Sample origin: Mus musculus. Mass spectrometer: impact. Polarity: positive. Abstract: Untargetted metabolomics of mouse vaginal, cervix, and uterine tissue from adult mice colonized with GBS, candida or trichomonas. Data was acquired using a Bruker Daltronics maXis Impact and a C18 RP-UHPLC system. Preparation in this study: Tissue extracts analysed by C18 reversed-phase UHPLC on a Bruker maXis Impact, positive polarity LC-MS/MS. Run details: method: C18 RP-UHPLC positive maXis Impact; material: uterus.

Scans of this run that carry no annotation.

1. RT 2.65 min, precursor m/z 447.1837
idx	m/z	intensity
1	447.1859	1.00
2	445.1648	0.26

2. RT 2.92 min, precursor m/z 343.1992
idx	m/z	intensity
1	202.1067	1.00
2	145.0491	0.44
3	123.1158	0.14
4	203.1082	0.10
5	99.0466	0.09
6	102.0913	0.07
7	101.0241	0.06
8	124.0732	0.05
9	128.1085	0.04

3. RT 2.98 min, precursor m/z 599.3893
idx	m/z	intensity
1	599.3890	1.00
2	102.0912	0.62
3	216.1218	0.37
4	385.2698	0.22
5	298.2001	0.20
6	202.1070	0.16
7	123.1156	0.12
8	416.2307	0.12
9	302.1941	0.11
10	128.1086	0.10
11	217.1199	0.06
12	166.1571	0.06
13	136.0714	0.05
14	386.2793	0.05

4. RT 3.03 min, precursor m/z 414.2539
idx	m/z	intensity
1	370.8846	1.00
2	184.0721	0.88
3	199.1802	0.54
4	352.8674	0.48
5	310.9153	0.46
6	331.2171	0.42
7	388.8907	0.42
8	368.8855	0.41
9	202.1051	0.40
10	86.0965	0.38

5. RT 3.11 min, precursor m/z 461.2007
idx	m/z	intensity
1	461.2000	1.00
2	459.1831	0.15
3	285.1292	0.02
4	459.1292	0.02

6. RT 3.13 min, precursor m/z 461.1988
idx	m/z	intensity
1	461.1997	1.00
2	459.1837	0.27
3	285.1333	0.02
4	139.1102	0.02
5	179.0423	0.01
6	459.1053	0.01

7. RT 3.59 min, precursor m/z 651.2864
idx	m/z	intensity
1	651.2830	1.00
2	649.2617	0.26
3	129.1014	0.08
4	120.0819	0.05
5	461.2065	0.04

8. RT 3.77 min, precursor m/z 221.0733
idx	m/z	intensity
1	180.0350	1.00
2	132.0680	0.44
3	148.0609	0.37
4	147.0556	0.32
5	131.0579	0.17
6	181.0392	0.11
7	176.9787	0.10
8	163.0292	0.06
9	133.0698	0.04

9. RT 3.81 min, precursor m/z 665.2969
idx	m/z	intensity
1	665.3005	1.00
2	663.2899	0.11
3	622.0280	0.11
4	310.6954	0.03
5	281.1731	0.03
6	323.7018	0.03
7	110.0712	0.03

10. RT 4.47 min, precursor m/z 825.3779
idx	m/z	intensity
1	825.3766	1.00
2	129.1020	0.14
3	823.3657	0.08
4	155.0708	0.07
5	240.1322	0.05
6	86.0947	0.05
7	120.0825	0.05
8	822.4909	0.04
9	136.0751	0.04
10	219.0800	0.03

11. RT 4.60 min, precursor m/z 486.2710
idx	m/z	intensity
1	486.2732	1.00
2	484.2576	0.11
3	135.0657	0.06
4	202.1049	0.05
5	134.0600	0.04
6	368.8802	0.04

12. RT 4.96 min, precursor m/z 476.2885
idx	m/z	intensity
1	476.2873	1.00
2	250.1777	0.53
3	474.2713	0.06
4	202.1044	0.05
5	251.1799	0.04
6	474.7760	0.03
